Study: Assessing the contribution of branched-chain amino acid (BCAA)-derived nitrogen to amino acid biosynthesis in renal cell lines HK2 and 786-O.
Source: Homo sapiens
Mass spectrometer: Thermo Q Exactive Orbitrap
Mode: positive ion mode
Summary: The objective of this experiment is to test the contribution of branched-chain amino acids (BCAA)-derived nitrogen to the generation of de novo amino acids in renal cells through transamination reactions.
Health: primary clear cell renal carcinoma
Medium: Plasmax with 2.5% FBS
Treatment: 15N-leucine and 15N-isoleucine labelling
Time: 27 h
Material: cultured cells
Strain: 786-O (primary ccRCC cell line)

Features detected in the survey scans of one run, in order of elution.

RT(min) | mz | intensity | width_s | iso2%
13.98 | 284.888 | 1.5e5 | 49 | -
14.00 | 137.056 | 7.5e5 | 9 | -
14.00 | 715.886 | 6.6e5 | 20 | -
14.00 | 715.802 | 5.9e5 | 10 | -
14.00 | 502.000 | 5.3e5 | 35 | -
14.00 | 179.128 | 3.5e5 | 9 | -
14.00 | 622.563 | 2.6e5 | 9 | -
14.00 | 717.720 | 2.3e5 | 8 | -
14.00 | 706.789 | 2.1e5 | 18 | -
14.00 | 262.123 | 1.9e5 | 20 | -
14.00 | 622.692 | 8.0e4 | 6 | -
14.02 | 716.052 | 4.7e5 | 22 | -
14.02 | 235.079 | 3.2e5 | 62 | -
14.02 | 621.441 | 2.4e5 | 28 | -
14.02 | 711.500 | 2.4e5 | 13 | -
14.02 | 101.059 | 1.7e5 | 206 | -
14.02 | 101.107 | 1.5e5 | 67 | -
14.02 | 114.127 | 1.2e5 | 13 | -
14.04 | 137.058 | 8.6e5 | 9 | -
14.04 | 137.081 | 7.5e5 | 9 | -
14.04 | 137.025 | 5.0e5 | 8 | -
14.04 | 137.090 | 4.8e5 | 15 | -
14.04 | 598.065 | 3.1e5 | 10 | -
14.04 | 714.638 | 1.8e5 | 23 | -
14.04 | 438.377 | 1.4e5 | 160 | -
14.04 | 422.034 | 1.4e5 | 10 | -
14.04 | 405.007 | 1.3e5 | 10 | -
14.04 | 198.185 | 1.2e5 | 195 | -
14.04 | 306.180 | 1.2e5 | 94 | -
14.04 | 115.075 | 1.1e5 | 205 | -
14.04 | 144.065 | 1.0e5 | 201 | -
14.06 | 98.984 | 7.7e5 | 6 | -
14.06 | 660.974 | 2.5e5 | 13 | -
14.06 | 137.028 | 2.4e5 | 24 | -
14.06 | 158.173 | 1.4e5 | 150 | -
14.06 | 319.897 | 1.2e5 | 65 | -
14.06 | 116.107 | 1.2e5 | 43 | -
14.06 | 166.049 | 1.2e5 | 36 | -
14.06 | 237.910 | 1.1e5 | 25 | -
14.08 | 618.819 | 3.5e5 | 6 | -
14.08 | 621.938 | 2.7e5 | 14 | -
14.08 | 617.945 | 2.7e5 | 17 | -
14.08 | 621.690 | 1.8e5 | 22 | -
14.08 | 502.999 | 1.3e5 | 27 | -
14.08 | 302.146 | 1.1e5 | 91 | -
14.08 | 237.169 | 1.0e5 | 129 | -
14.08 | 173.091 | 9.8e4 | 22 | -
14.08 | 218.109 | 8.6e4 | 204 | -
14.08 | 256.174 | 7.7e4 | 10 | -
14.11 | 706.649 | 1.5e5 | 19 | -
14.11 | 125.090 | 1.0e5 | 87 | -
14.11 | 350.325 | 1.0e5 | 86 | -
14.11 | 247.165 | 1.0e5 | 133 | -
14.11 | 209.153 | 7.7e4 | 5 | -
14.13 | 137.059 | 6.3e5 | 12 | -
14.13 | 335.156 | 1.0e5 | 22 | -
14.13 | 193.094 | 1.0e5 | 37 | -
14.13 | 190.957 | 9.5e4 | 77 | -
14.15 | 711.215 | 2.8e5 | 18 | -
14.15 | 710.644 | 2.8e5 | 10 | -
14.15 | 128.143 | 8.9e4 | 57 | -
14.15 | 512.414 | 7.8e4 | 158 | -
14.17 | 310.234 | 2.1e5 | 211 | -
14.17 | 661.280 | 1.6e5 | 18 | -
14.17 | 716.634 | 1.6e5 | 14 | -
14.17 | 213.159 | 9.4e4 | 158 | -
14.17 | 306.869 | 9.1e4 | 57 | -
14.17 | 150.127 | 8.6e4 | 14 | -
14.17 | 129.077 | 8.4e4 | 200 | -
14.17 | 179.106 | 8.4e4 | 32 | -
14.19 | 622.063 | 2.3e5 | 14 | -
14.19 | 709.645 | 1.0e5 | 27 | -
14.21 | 202.179 | 2.1e5 | 209 | -
14.21 | 142.122 | 1.6e5 | 201 | -
14.21 | 235.153 | 8.9e4 | 192 | -
14.23 | 243.157 | 2.0e5 | 14 | -
14.23 | 711.500 | 9.4e4 | 21 | -
14.23 | 91.054 | 8.3e4 | 172 | -
14.23 | 254.173 | 8.0e4 | 190 | -
14.25 | 280.163 | 1.4e5 | 200 | -
14.25 | 155.046 | 1.0e5 | 199 | -
14.25 | 661.126 | 9.7e4 | 16 | -
14.25 | 143.081 | 9.5e4 | 61 | -
14.25 | 168.122 | 9.3e4 | 198 | -
14.28 | 157.097 | 9.9e4 | 52 | -
14.28 | 183.974 | 7.8e4 | 30 | -
14.30 | 137.059 | 1.0e6 | 9 | -
14.30 | 115.086 | 6.6e5 | 17 | -
14.30 | 151.032 | 1.8e5 | 163 | -
14.30 | 198.112 | 1.1e5 | 192 | -
14.30 | 260.010 | 1.1e5 | 56 | -
14.30 | 132.101 | 1.0e5 | 196 | -
14.30 | 622.438 | 9.5e4 | 17 | -
14.32 | 134.094 | 4.9e5 | 16 | -
14.32 | 255.096 | 2.9e5 | 19 | -
14.32 | 117.067 | 1.6e5 | 17 | -
14.32 | 88.050 | 1.2e5 | 128 | -
14.32 | 131.117 | 9.2e4 | 116 | -
14.32 | 468.388 | 9.1e4 | 119 | -
14.32 | 147.076 | 8.5e4 | 21 | -
14.32 | 150.037 | 8.3e4 | 48 | -
14.32 | 90.055 | 8.0e4 | 21 | -
14.32 | 97.039 | 7.9e4 | 191 | -
14.34 | 203.006 | 1.1e5 | 36 | -
14.34 | 452.393 | 9.1e4 | 79 | -
14.37 | 341.879 | 8.8e4 | 74 | -
14.39 | 193.133 | 1.2e5 | 201 | -
14.41 | 139.049 | 1.5e5 | 10 | -
14.41 | 706.649 | 1.2e5 | 13 | -
14.41 | 661.049 | 1.1e5 | 9 | -
14.41 | 188.957 | 7.6e4 | 32 | -
14.43 | 189.134 | 1.3e5 | 16 | -
14.43 | 87.044 | 1.1e5 | 122 | -
14.43 | 160.096 | 1.1e5 | 124 | -
14.43 | 162.075 | 7.7e4 | 181 | -
14.45 | 621.566 | 9.9e4 | 43 | -
14.47 | 483.990 | 2.6e5 | 52 | -
14.47 | 245.149 | 9.0e4 | 203 | -
14.49 | 130.966 | 8.1e4 | 29 | -
14.51 | 98.984 | 8.1e5 | 32 | -
14.51 | 400.243 | 1.5e5 | 115 | -
14.51 | 252.158 | 8.2e4 | 79 | -
14.54 | 134.117 | 9.6e4 | 144 | -
14.56 | 188.091 | 9.3e4 | 194 | -
14.56 | 225.122 | 8.5e4 | 115 | -
14.56 | 706.221 | 8.1e4 | 7 | -
14.56 | 170.139 | 7.8e4 | 164 | -
14.58 | 175.143 | 2.4e5 | 17 | -
14.58 | 118.086 | 1.3e5 | 184 | -
14.58 | 237.195 | 1.2e5 | 194 | -
14.60 | 109.101 | 1.4e5 | 216 | -
14.60 | 706.078 | 1.1e5 | 37 | -
14.60 | 611.182 | 9.2e4 | 191 | -
14.63 | 261.159 | 9.6e4 | 119 | -
14.63 | 205.085 | 9.4e4 | 187 | -
14.65 | 227.102 | 1.5e5 | 194 | -
14.65 | 212.063 | 1.2e5 | 19 | -
14.65 | 158.117 | 7.7e4 | 69 | -
14.67 | 236.072 | 1.9e5 | 57 | -
14.67 | 716.469 | 1.6e5 | 10 | -
14.67 | 555.144 | 1.1e5 | 6 | -
14.67 | 206.102 | 7.8e4 | 129 | -
14.69 | 216.066 | 5.0e5 | 106 | -
14.69 | 344.057 | 4.9e5 | 10 | -
14.69 | 323.071 | 4.5e5 | 10 | -
14.69 | 304.065 | 2.2e5 | 10 | -
14.69 | 212.105 | 1.9e5 | 196 | -
14.71 | 112.050 | 4.8e5 | 5 | -
14.71 | 250.050 | 4.7e5 | 27 | -
14.71 | 327.026 | 8.5e4 | 48 | -
14.71 | 345.054 | 8.0e4 | 8 | -
14.73 | 207.158 | 1.2e5 | 195 | -
14.73 | 275.102 | 1.2e5 | 47 | -
14.73 | 114.055 | 9.5e4 | 104 | -
14.73 | 622.438 | 9.4e4 | 9 | -
14.73 | 709.646 | 9.3e4 | 17 | -
14.75 | 155.117 | 9.5e4 | 195 | -
14.75 | 212.108 | 8.7e4 | 52 | -
14.78 | 98.984 | 8.3e5 | 12 | -
14.78 | 216.631 | 3.2e5 | 14 | -
14.78 | 125.107 | 1.6e5 | 203 | -
14.78 | 220.169 | 1.1e5 | 203 | -
14.78 | 413.264 | 7.9e4 | 79 | -
14.80 | 89.071 | 1.8e5 | 210 | -
14.82 | 275.207 | 1.8e5 | 12 | -
14.82 | 707.505 | 1.3e5 | 11 | -
14.82 | 619.318 | 7.8e4 | 27 | -
14.84 | 139.050 | 1.8e5 | 21 | -
14.84 | 154.122 | 9.2e4 | 113 | -
14.86 | 239.931 | 1.6e5 | 131 | -
14.89 | 716.303 | 9.6e4 | 16 | -
14.91 | 707.362 | 1.6e5 | 13 | -
14.93 | 262.143 | 1.5e5 | 199 | -
14.93 | 139.050 | 1.4e5 | 13 | -
14.95 | 98.984 | 8.5e5 | 8 | -
14.95 | 188.175 | 4.8e5 | 52 | -
14.95 | 188.127 | 1.1e5 | 198 | -
14.95 | 145.097 | 9.0e4 | 190 | -
14.95 | 622.064 | 8.9e4 | 6 | -
14.97 | 125.096 | 8.3e4 | 176 | -
14.97 | 326.850 | 7.7e4 | 21 | -
15.04 | 428.035 | 1.1e5 | 16 | -
15.04 | 261.241 | 9.1e4 | 191 | -
15.04 | 143.010 | 9.0e4 | 164 | -
15.06 | 260.185 | 8.8e4 | 187 | -
15.06 | 621.813 | 8.2e4 | 9 | -
15.08 | 618.819 | 2.1e5 | 10 | -
15.08 | 187.143 | 7.7e4 | 183 | -
15.10 | 277.198 | 1.9e5 | 195 | -
15.10 | 618.070 | 1.2e5 | 23 | -
15.10 | 176.091 | 7.7e4 | 155 | -
15.12 | 139.050 | 1.6e5 | 16 | -
15.17 | 117.102 | 7.7e4 | 33 | -
15.19 | 203.222 | 2.3e5 | 202 | -
15.19 | 169.094 | 2.1e5 | 13 | -
15.19 | 252.002 | 9.8e4 | 192 | -
15.19 | 246.132 | 7.8e4 | 75 | -
15.21 | 174.991 | 2.7e5 | 210 | -
15.21 | 358.199 | 2.0e5 | 12 | -
15.21 | 127.086 | 1.3e5 | 201 | -
15.21 | 621.315 | 1.3e5 | 9 | -
15.21 | 158.096 | 1.2e5 | 209 | -
15.21 | 570.455 | 8.6e4 | 80 | -
15.23 | 129.102 | 1.8e5 | 19 | -
15.23 | 134.081 | 9.3e4 | 142 | -
15.27 | 212.080 | 8.3e4 | 107 | -
15.27 | 300.193 | 8.2e4 | 22 | -
15.27 | 618.195 | 7.7e4 | 13 | -
15.27 | 304.264 | 7.6e4 | 18 | -
15.30 | 128.070 | 3.8e5 | 23 | -
15.30 | 84.080 | 2.8e5 | 17 | -
15.30 | 100.075 | 2.3e5 | 210 | -
15.30 | 146.081 | 1.0e5 | 195 | -
15.32 | 523.996 | 1.5e5 | 83 | -
15.34 | 125.037 | 1.3e5 | 200 | -
15.34 | 706.934 | 1.2e5 | 9 | -
15.34 | 154.086 | 1.1e5 | 191 | -
15.34 | 622.064 | 9.4e4 | 27 | -
15.34 | 612.180 | 9.4e4 | 19 | -
15.36 | 85.051 | 1.2e5 | 198 | -
15.38 | 618.444 | 1.4e5 | 19 | -
15.38 | 707.220 | 1.2e5 | 24 | -
15.40 | 139.050 | 1.6e5 | 9 | -
15.45 | 290.185 | 7.9e4 | 183 | -
15.47 | 710.502 | 1.1e5 | 63 | -
15.47 | 226.179 | 7.6e4 | 123 | -
15.49 | 111.055 | 1.1e5 | 206 | -
15.51 | 234.133 | 2.7e5 | 210 | -
15.51 | 158.081 | 1.4e5 | 201 | -
15.53 | 90.110 | 2.1e5 | 139 | -
15.55 | 124.041 | 1.2e5 | 124 | -
15.55 | 167.106 | 1.1e5 | 201 | -
15.55 | 617.820 | 8.1e4 | 39 | -
15.55 | 570.455 | 7.9e4 | 46 | -
15.58 | 170.096 | 1.0e5 | 208 | -
15.60 | 260.879 | 1.9e5 | 150 | -
15.60 | 711.216 | 1.3e5 | 31 | -
15.60 | 619.194 | 1.0e5 | 20 | -
15.62 | 175.118 | 7.5e5 | 17 | -
15.62 | 160.180 | 2.5e5 | 204 | -
15.62 | 275.257 | 1.2e5 | 204 | -
15.62 | 619.318 | 9.5e4 | 25 | -
15.62 | 621.567 | 9.4e4 | 8 | -
15.66 | 252.163 | 2.5e5 | 15 | -
15.66 | 618.320 | 1.1e5 | 31 | -
15.66 | 333.188 | 8.2e4 | 92 | -
15.66 | 139.111 | 7.7e4 | 133 | -
15.68 | 90.104 | 4.1e5 | 160 | -
15.68 | 260.221 | 1.6e5 | 201 | -
15.68 | 388.252 | 8.7e4 | 205 | -
15.75 | 212.985 | 1.0e5 | 177 | -
15.75 | 621.441 | 9.4e4 | 14 | -
15.77 | 238.897 | 1.8e5 | 153 | -
15.77 | 139.050 | 1.3e5 | 10 | -
15.77 | 327.027 | 8.3e4 | 31 | -
15.79 | 326.850 | 7.7e4 | 84 | -
15.83 | 189.134 | 5.2e5 | 14 | -
15.83 | 709.788 | 1.0e5 | 26 | -
15.83 | 621.316 | 9.4e4 | 14 | -
15.85 | 257.148 | 1.2e5 | 194 | -
15.85 | 145.979 | 9.6e4 | 122 | -
15.85 | 177.111 | 9.5e4 | 194 | -
15.88 | 180.044 | 9.3e5 | 201 | -
15.88 | 98.984 | 9.1e5 | 58 | -
15.88 | 176.989 | 1.2e5 | 210 | -
15.88 | 221.138 | 8.2e4 | 171 | -
15.92 | 304.211 | 9.3e4 | 201 | -
15.92 | 715.888 | 9.1e4 | 10 | -
15.96 | 210.169 | 8.9e4 | 192 | -
15.98 | 116.001 | 1.2e5 | 177 | -
15.98 | 201.159 | 8.2e4 | 189 | -
16.03 | 139.050 | 1.3e5 | 10 | -
16.07 | 710.359 | 1.0e5 | 14 | -
16.09 | 170.117 | 1.8e5 | 204 | -
16.09 | 140.021 | 1.5e5 | 208 | -
16.09 | 139.049 | 1.5e5 | 8 | -
16.11 | 212.103 | 1.7e5 | 200 | -
16.14 | 219.189 | 2.6e5 | 55 | -
16.14 | 710.075 | 1.2e5 | 23 | -
16.14 | 327.027 | 8.6e4 | 19 | -
16.14 | 463.145 | 8.1e4 | 194 | -
16.16 | 181.028 | 1.2e5 | 134 | -
16.16 | 220.177 | 1.1e5 | 192 | -
16.16 | 233.149 | 1.0e5 | 199 | -
16.18 | 622.188 | 1.1e5 | 17 | -
16.18 | 124.041 | 1.1e5 | 72 | -
16.18 | 617.946 | 1.0e5 | 18 | -
16.18 | 180.101 | 1.0e5 | 177 | -
16.24 | 112.112 | 3.4e5 | 214 | -
16.24 | 196.080 | 2.0e5 | 196 | -
16.24 | 254.993 | 1.4e5 | 203 | -
16.29 | 329.024 | 8.2e4 | 18 | -
16.33 | 123.040 | 7.4e5 | 205 | -
16.33 | 197.153 | 8.1e4 | 196 | -
16.37 | 326.987 | 9.1e4 | 190 | -
16.37 | 707.077 | 7.7e4 | 6 | -
16.41 | 132.065 | 9.5e4 | 138 | -
16.44 | 706.933 | 9.6e4 | 5 | -
16.46 | 320.242 | 2.4e5 | 208 | -
16.48 | 164.066 | 7.6e5 | 250 | -
16.48 | 621.441 | 1.2e5 | 11 | -
16.50 | 710.218 | 1.4e5 | 13 | -
16.52 | 193.143 | 3.1e5 | 210 | -
16.52 | 223.096 | 1.8e5 | 209 | -
16.52 | 242.157 | 1.4e5 | 189 | -
16.52 | 304.229 | 9.7e4 | 192 | -
16.52 | 618.445 | 9.5e4 | 18 | -
16.52 | 328.983 | 8.8e4 | 191 | -
16.52 | 174.112 | 8.8e4 | 194 | -
16.52 | 383.216 | 8.6e4 | 173 | -
16.52 | 619.193 | 8.2e4 | 13 | -
16.52 | 150.037 | 7.9e4 | 136 | -
16.54 | 147.162 | 4.5e5 | 214 | -
16.54 | 130.966 | 1.0e5 | 126 | -
16.56 | 98.984 | 8.4e5 | 40 | -
16.56 | 149.023 | 8.1e5 | 210 | -
16.56 | 156.101 | 1.2e5 | 192 | -
16.56 | 344.226 | 1.0e5 | 198 | -
16.56 | 212.080 | 8.1e4 | 28 | -
16.56 | 186.112 | 8.1e4 | 71 | -
16.59 | 279.158 | 5.7e5 | 206 | -
16.59 | 216.018 | 7.6e4 | 16 | -
16.61 | 152.128 | 1.4e5 | 201 | -
16.61 | 80.049 | 9.7e4 | 197 | -
16.61 | 304.265 | 9.2e4 | 109 | -
16.63 | 388.225 | 1.7e5 | 208 | -
16.63 | 159.065 | 1.5e5 | 184 | -
16.67 | 166.046 | 1.2e5 | 118 | -
16.67 | 300.201 | 1.0e5 | 199 | -
16.67 | 710.360 | 1.0e5 | 20 | -
16.67 | 202.107 | 8.0e4 | 123 | -
16.69 | 88.075 | 1.0e6 | 206 | -
16.69 | 252.996 | 7.7e5 | 210 | -
16.69 | 306.253 | 2.3e5 | 200 | -
16.69 | 129.127 | 1.6e5 | 209 | -
16.69 | 191.127 | 8.6e4 | 190 | -
16.69 | 227.127 | 8.0e4 | 106 | -
16.72 | 374.061 | 1.6e5 | 109 | -
16.72 | 236.896 | 1.0e5 | 124 | -
16.72 | 150.026 | 8.2e4 | 182 | -
16.74 | 141.090 | 1.5e5 | 209 | -
16.74 | 212.086 | 1.4e5 | 41 | -
16.74 | 128.106 | 1.2e5 | 200 | -
16.74 | 100.039 | 1.1e5 | 200 | -
16.74 | 127.111 | 1.1e5 | 200 | -
16.74 | 142.086 | 1.1e5 | 195 | -
16.74 | 183.101 | 1.0e5 | 201 | -
16.76 | 130.142 | 9.2e4 | 177 | -
16.76 | 302.868 | 8.0e4 | 23 | -
16.78 | 284.196 | 1.2e5 | 122 | -
16.78 | 619.068 | 1.2e5 | 15 | -
16.78 | 619.192 | 1.2e5 | 5 | -
16.78 | 223.049 | 1.1e5 | 155 | -
16.80 | 326.850 | 7.8e4 | 26 | -
16.80 | 342.860 | 7.8e4 | 24 | -
16.82 | 348.027 | 1.7e5 | 94 | -
16.84 | 111.066 | 8.6e5 | 55 | -
16.84 | 98.984 | 8.3e5 | 10 | -
16.84 | 344.033 | 4.3e5 | 213 | -
16.84 | 372.064 | 1.6e5 | 66 | -
16.84 | 709.931 | 9.2e4 | 35 | -
16.86 | 136.075 | 8.3e5 | 206 | -
16.86 | 332.998 | 4.0e5 | 208 | -
16.86 | 172.132 | 1.2e5 | 195 | -
16.86 | 199.179 | 8.7e4 | 205 | -
16.86 | 329.024 | 8.1e4 | 37 | -
16.86 | 181.047 | 7.8e4 | 64 | -
16.86 | 244.153 | 7.7e4 | 183 | -
16.89 | 182.023 | 4.9e5 | 161 | -
16.89 | 143.039 | 3.6e5 | 103 | -
16.89 | 165.067 | 9.8e4 | 57 | -
16.89 | 167.012 | 8.9e4 | 146 | -
16.89 | 181.122 | 7.9e4 | 55 | -
16.91 | 141.050 | 2.2e5 | 195 | -
16.91 | 710.929 | 9.0e4 | 22 | -
16.91 | 327.025 | 8.8e4 | 17 | -
16.93 | 217.106 | 6.9e5 | 213 | -
16.93 | 157.028 | 2.5e5 | 198 | -
16.93 | 212.064 | 1.2e5 | 58 | -
16.93 | 707.078 | 1.1e5 | 42 | -
16.97 | 177.054 | 2.9e5 | 209 | -
16.97 | 172.169 | 7.6e4 | 67 | -
16.99 | 346.030 | 4.1e5 | 208 | -
16.99 | 707.221 | 1.4e5 | 22 | -
16.99 | 619.069 | 9.2e4 | 23 | -
17.01 | 171.137 | 1.0e5 | 56 | -
17.04 | 166.064 | 1.4e5 | 199 | -
17.04 | 111.044 | 8.6e4 | 201 | -
17.04 | 277.094 | 8.5e4 | 58 | -
17.06 | 98.984 | 8.5e5 | 18 | -
17.06 | 327.027 | 8.2e4 | 15 | -
17.10 | 332.278 | 1.6e5 | 73 | -
17.12 | 112.120 | 2.2e5 | 201 | -
17.12 | 215.163 | 1.4e5 | 197 | -
17.14 | 236.112 | 2.7e5 | 213 | -
17.14 | 88.112 | 2.5e5 | 208 | -
17.14 | 143.106 | 1.3e5 | 140 | -
17.16 | 325.176 | 1.1e5 | 62 | -
17.16 | 710.929 | 9.0e4 | 9 | -
17.19 | 215.023 | 1.2e5 | 203 | -
